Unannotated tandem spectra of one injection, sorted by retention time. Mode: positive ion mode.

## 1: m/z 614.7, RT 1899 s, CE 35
strong (>30%): 392.4 475.3 501.1 578.0 590.4 596.0 597.3 606.0
medium (5-30%): 221.1 401.4 446.4 457.7 461.3 468.1 484.0 493.0 507.4 519.6 537.6 602.6 603.3 604.8

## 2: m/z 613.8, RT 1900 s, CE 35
strong (>30%): 220.1 288.5 399.1 400.8 467.1 484.3 516.2 542.2 554.2 595.6 596.2
medium (5-30%): 330.3 350.4 429.6 448.8 458.2 498.7 520.4 525.6 559.8 593.3 600.1

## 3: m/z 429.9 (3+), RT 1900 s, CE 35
strong (>30%): 391.0 400.3 600.0
medium (5-30%): 494.7 543.3 591.5
weak (<5%): 362.7 394.6

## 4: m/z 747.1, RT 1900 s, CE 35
strong (>30%): 312.5 313.4 323.2 340.7 341.8 359.0 470.8 497.3 526.4 585.1 604.7 628.8 655.2 659.7 679.6 693.0 697.9 717.9
medium (5-30%): 549.1 554.7 593.4 648.5

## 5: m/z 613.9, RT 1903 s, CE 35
strong (>30%): 467.0 484.2 528.2 561.2 562.2 594.1 595.3
medium (5-30%): 197.0 312.8 331.1 336.8 355.1 374.2 409.0 411.4 468.3 498.1 507.4 520.3 523.3 541.2 596.4

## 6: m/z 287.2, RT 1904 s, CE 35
strong (>30%): 269.1
medium (5-30%): 115.9 116.9 137.0 147.1 149.0 159.1 185.1 203.0 217.2 223.0 224.9 227.0 231.1 241.0 245.1 245.9 259.2 263.6 264.3 277.5 278.2

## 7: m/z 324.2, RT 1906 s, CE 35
strong (>30%): 268.1
weak (<5%): 212.1

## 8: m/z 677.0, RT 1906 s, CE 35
strong (>30%): 295.0 403.0 416.5 430.2 501.1 502.0 504.6 547.1 559.1 587.2 644.5 659.4
medium (5-30%): 196.7 201.0 283.4 310.2 340.7 398.0 500.2 543.0 564.4 640.9

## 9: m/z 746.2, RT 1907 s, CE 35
strong (>30%): 359.1 698.1
medium (5-30%): 233.2 299.1 311.4 323.2 329.1 341.1 343.9 365.2 377.1 378.9 432.2 450.0 546.4 547.2 553.2 559.1 571.4 589.3 725.0 727.8

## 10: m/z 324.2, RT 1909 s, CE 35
strong (>30%): 268.1
weak (<5%): 212.1

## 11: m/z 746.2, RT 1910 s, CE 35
strong (>30%): 329.2 379.1 547.2 698.1
medium (5-30%): 233.1 279.3 299.0 311.2 323.1 341.3 351.3 359.3 383.1 397.2 449.8 541.3 546.5 559.1 571.0 589.1 606.7 728.0

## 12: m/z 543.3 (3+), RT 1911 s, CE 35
strong (>30%): 482.5 501.0 750.7
medium (5-30%): 488.1 498.7 504.4 526.0 645.9 665.4 666.3 701.9 702.6 751.8
weak (<5%): 381.2 382.0 462.2 468.4 483.3 495.5 525.1 692.1 963.7

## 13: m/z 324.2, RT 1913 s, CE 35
strong (>30%): 268.1

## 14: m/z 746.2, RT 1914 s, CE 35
strong (>30%): 311.1 379.1 698.0
medium (5-30%): 233.1 323.1 329.2 341.0 353.1 359.2 383.1 450.0 523.2 541.3 546.9 559.3 566.1 571.3 589.0 607.0 728.1 735.4
weak (<5%): 279.1

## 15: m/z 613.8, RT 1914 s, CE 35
strong (>30%): 369.1 595.3 596.1
medium (5-30%): 355.1 373.6 379.4 419.1 422.1 429.2 453.1 460.4 483.2 490.2 500.2 501.0 516.6 517.2 532.2 539.0 570.4 572.9 585.2

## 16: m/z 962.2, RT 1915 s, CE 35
strong (>30%): 402.3 503.0 558.0 655.8 733.2 797.1 833.5 944.3

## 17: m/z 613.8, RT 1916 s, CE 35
strong (>30%): 370.9 386.8 484.2 497.3 567.5 587.1 595.1 604.3
medium (5-30%): 287.9 342.8 355.3 389.3 408.4 434.3 445.4 451.3 481.4 527.1 544.7 582.0 583.8 601.2

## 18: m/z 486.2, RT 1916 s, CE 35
strong (>30%): 308.1
medium (5-30%): 179.0 189.0 310.0 339.2 357.0 468.1
weak (<5%): 410.8 426.5

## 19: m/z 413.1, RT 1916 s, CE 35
strong (>30%): 244.0 251.0 281.2 301.2 364.2 377.1 379.9 394.4 395.0
medium (5-30%): 159.3 183.1 225.9 232.3 267.2 290.2 323.3 326.9 362.6 367.1 397.0 403.3 404.4

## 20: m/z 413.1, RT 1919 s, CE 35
strong (>30%): 281.1
medium (5-30%): 227.0 231.2 233.1 236.0 247.4 249.9 268.2 274.2 283.1 291.3 298.0 300.9 338.0 341.1 355.6 363.1 368.3 390.6 394.2 395.2 403.8

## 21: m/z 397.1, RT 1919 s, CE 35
strong (>30%): 235.0 264.1 355.2 378.9
medium (5-30%): 184.9 236.2 245.1 262.9 307.3 310.2 311.1 319.8 348.4 351.0 353.1 356.2 374.3 375.3 383.0 387.4 388.3 391.4

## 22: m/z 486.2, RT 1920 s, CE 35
strong (>30%): 308.0
medium (5-30%): 161.9 179.0 189.0 310.1 339.1 357.0 468.2
weak (<5%): 170.8 233.1

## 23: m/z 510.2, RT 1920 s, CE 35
strong (>30%): 363.3 448.0 466.1
medium (5-30%): 492.3 501.1
weak (<5%): 418.1

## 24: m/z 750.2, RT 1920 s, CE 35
strong (>30%): 235.3 312.2 325.2 360.2 380.0 381.8 396.3 412.3 537.2 597.6 606.8 608.1 611.0 621.2 631.2 648.2 654.9 701.2 713.8 729.9 731.1 732.4

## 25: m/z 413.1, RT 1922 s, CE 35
strong (>30%): 281.1
medium (5-30%): 275.0 290.3 291.4 301.2 369.5 395.3 402.9 404.1
weak (<5%): 136.8 161.7 201.1 251.3 269.5 298.4 345.1 370.1 376.4 385.3

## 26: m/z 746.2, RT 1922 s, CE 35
strong (>30%): 379.1 697.9 699.1
medium (5-30%): 233.1 257.0 311.2 323.1 329.2 341.1 342.2 359.1 360.2 380.1 449.8 547.3 548.2 559.3 577.0 589.2 606.9 728.0 729.1

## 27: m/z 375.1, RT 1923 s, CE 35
strong (>30%): 213.0 270.0 329.7 331.2 334.3 357.1 362.7
medium (5-30%): 200.3 216.0 228.2 247.2 250.1 255.0 271.2 276.3 295.2 303.5 312.4 328.7 354.0 358.4 367.5

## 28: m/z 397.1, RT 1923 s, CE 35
strong (>30%): 235.1 264.1 379.2
medium (5-30%): 227.0 236.1 245.0 263.0 295.4 298.1 307.1 325.3 331.9 333.3 348.6 355.1 355.9 361.6 363.3 366.3 378.5 382.2 388.3

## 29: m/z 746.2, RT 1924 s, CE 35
strong (>30%): 379.1 698.0 699.0
medium (5-30%): 323.1 324.1 329.1 330.0 341.1 342.2 359.1 380.3 449.9 450.9 546.9 548.2 553.3 560.2 571.3 590.2 728.0 729.1 735.0

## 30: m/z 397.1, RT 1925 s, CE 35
strong (>30%): 235.0 379.0 381.8
medium (5-30%): 185.0 234.2 245.2 246.3 263.1 264.1 268.2 276.9 337.0 348.0 350.9 355.1 356.2 361.0 371.7 373.7 379.9 387.7 391.3

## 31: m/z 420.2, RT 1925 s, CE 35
strong (>30%): 213.1
medium (5-30%): 374.7 395.2
weak (<5%): 374.1 402.2

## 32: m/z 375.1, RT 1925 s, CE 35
strong (>30%): 213.0 331.3 357.1
medium (5-30%): 119.1 125.1 175.0 205.0 225.1 243.1 244.2 254.9 269.9 271.2 299.1 320.7 327.5 329.0 330.2 334.0 341.2 355.1 365.9

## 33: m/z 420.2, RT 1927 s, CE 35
strong (>30%): 213.1
medium (5-30%): 374.8
weak (<5%): 395.3

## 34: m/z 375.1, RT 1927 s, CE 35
strong (>30%): 205.2 213.0 317.4 331.2 357.3 366.1
medium (5-30%): 125.0 175.1 199.3 217.1 244.0 245.9 261.2 270.0 299.0 311.2 313.0 333.9 348.7 351.6 356.5 360.7

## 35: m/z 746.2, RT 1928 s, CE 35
strong (>30%): 698.0 699.0
medium (5-30%): 233.1 323.2 329.1 341.1 359.2 378.2 379.1 396.9 450.1 547.3 548.3 559.1 560.1 571.0 572.1 588.9 590.2 728.1 729.1 735.0

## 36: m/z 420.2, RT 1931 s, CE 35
strong (>30%): 213.0
medium (5-30%): 374.7

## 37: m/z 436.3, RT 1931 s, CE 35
strong (>30%): 391.0
medium (5-30%): 427.0
weak (<5%): 418.1

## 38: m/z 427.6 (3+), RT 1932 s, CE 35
strong (>30%): 353.4 407.7 543.6
medium (5-30%): 137.0 178.9 196.1 273.1 301.1 302.2 324.6 362.6 386.0 388.8 417.0 475.1 505.2 511.2 529.6 572.4 633.3 785.5 786.5

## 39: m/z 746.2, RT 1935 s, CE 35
strong (>30%): 698.0
medium (5-30%): 233.0 311.1 323.2 329.3 341.1 359.1 379.2 449.8 547.1 553.2 559.3 589.0 606.8 728.0
weak (<5%): 299.2 541.2 571.3 577.1

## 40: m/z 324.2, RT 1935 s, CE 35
strong (>30%): 268.1
weak (<5%): 212.1

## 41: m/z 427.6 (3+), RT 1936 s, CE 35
strong (>30%): 543.5
medium (5-30%): 179.0 196.0 273.2 301.1 324.8 353.3 385.7 388.8 407.7 417.1 505.3 511.2 529.5 572.6 633.4 785.4 786.5
weak (<5%): 310.2 362.6 544.4 648.1

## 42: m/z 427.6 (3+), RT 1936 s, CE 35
strong (>30%): 543.6
medium (5-30%): 137.0 179.0 196.0 301.1 324.8 353.5 362.7 385.9 389.0 407.9 438.3 511.2 529.7 544.4 572.6 633.4 785.5 786.5
weak (<5%): 302.2 417.1 505.3

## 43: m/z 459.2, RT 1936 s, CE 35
strong (>30%): 326.1
medium (5-30%): 196.1 213.0 247.1 441.2
weak (<5%): 245.1 344.3 413.0

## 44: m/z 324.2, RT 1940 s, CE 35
strong (>30%): 268.1
weak (<5%): 212.1

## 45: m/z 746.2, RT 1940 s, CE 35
strong (>30%): 698.0
medium (5-30%): 311.2 323.3 329.1 341.0 359.2 379.2 450.0 547.1 559.0 571.2 589.1 728.0
weak (<5%): 257.1 291.0 300.0 361.0 382.9 397.2 409.0 606.8

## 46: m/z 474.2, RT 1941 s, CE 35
strong (>30%): 327.2
medium (5-30%): 345.1 456.2
weak (<5%): 194.9

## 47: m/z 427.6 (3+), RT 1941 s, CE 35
strong (>30%): 407.8 543.5
medium (5-30%): 179.0 196.0 273.2 301.0 324.8 353.3 362.7 385.7 388.9 491.0 505.2 511.3 529.7 544.6 572.6 633.4 785.4 786.6
weak (<5%): 438.4 512.2

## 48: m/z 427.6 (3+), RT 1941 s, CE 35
strong (>30%): 196.0 301.2 353.4 407.9 543.3 544.0
medium (5-30%): 137.0 179.0 324.9 362.8 385.8 388.9 402.0 417.0 494.6 505.2 511.2 529.5 572.4 633.4 785.5 786.4

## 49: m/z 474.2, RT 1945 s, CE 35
strong (>30%): 327.1
medium (5-30%): 345.1 456.2

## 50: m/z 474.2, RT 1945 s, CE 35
strong (>30%): 327.2 328.1
medium (5-30%): 345.1 346.2 457.2
weak (<5%): 456.1

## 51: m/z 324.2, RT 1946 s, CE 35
strong (>30%): 268.1
weak (<5%): 212.0

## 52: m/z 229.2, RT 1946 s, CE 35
strong (>30%): 115.9
weak (<5%): 85.9 211.1

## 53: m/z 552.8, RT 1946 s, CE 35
strong (>30%): 494.3 508.3
medium (5-30%): 229.2 324.3 431.2 458.8 467.7 486.0 489.6 499.2 537.0
weak (<5%): 259.1 359.2 398.2 432.4 449.9 499.9 509.4 513.8 526.3 530.2 544.4

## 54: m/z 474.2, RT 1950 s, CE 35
strong (>30%): 327.1
medium (5-30%): 345.1 456.1

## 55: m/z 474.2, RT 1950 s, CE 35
strong (>30%): 327.2 328.1
medium (5-30%): 345.1 346.1 456.1 457.2

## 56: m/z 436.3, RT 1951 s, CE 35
strong (>30%): 391.0
medium (5-30%): 289.1 290.2 419.2
weak (<5%): 213.1 278.9 381.9 391.9 417.3 418.3 426.6

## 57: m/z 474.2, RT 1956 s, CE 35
strong (>30%): 327.1 328.1
medium (5-30%): 345.1 346.1 456.1 457.2

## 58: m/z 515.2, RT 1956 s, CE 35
strong (>30%): 382.2 383.2
weak (<5%): 220.1 221.1

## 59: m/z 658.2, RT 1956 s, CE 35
strong (>30%): 295.1 320.1 337.0 529.2 583.1 640.2
medium (5-30%): 219.0 234.0 262.0 280.1 292.0 302.1 338.0 355.0 391.1 469.1 494.2 511.1 575.3 584.3 617.2 618.2

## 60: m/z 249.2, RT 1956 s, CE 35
strong (>30%): 173.0
medium (5-30%): 114.8 116.9 189.0 231.2
weak (<5%): 100.8 175.0 191.0 193.1 221.0 229.0

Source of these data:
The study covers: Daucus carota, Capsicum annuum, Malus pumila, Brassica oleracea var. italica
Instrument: LTQ-FT (Thermo Fisher Scientific)
Run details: organism: Daucus carota; isolate: KDRI2022_SE62_KP003; tissue: root
Title: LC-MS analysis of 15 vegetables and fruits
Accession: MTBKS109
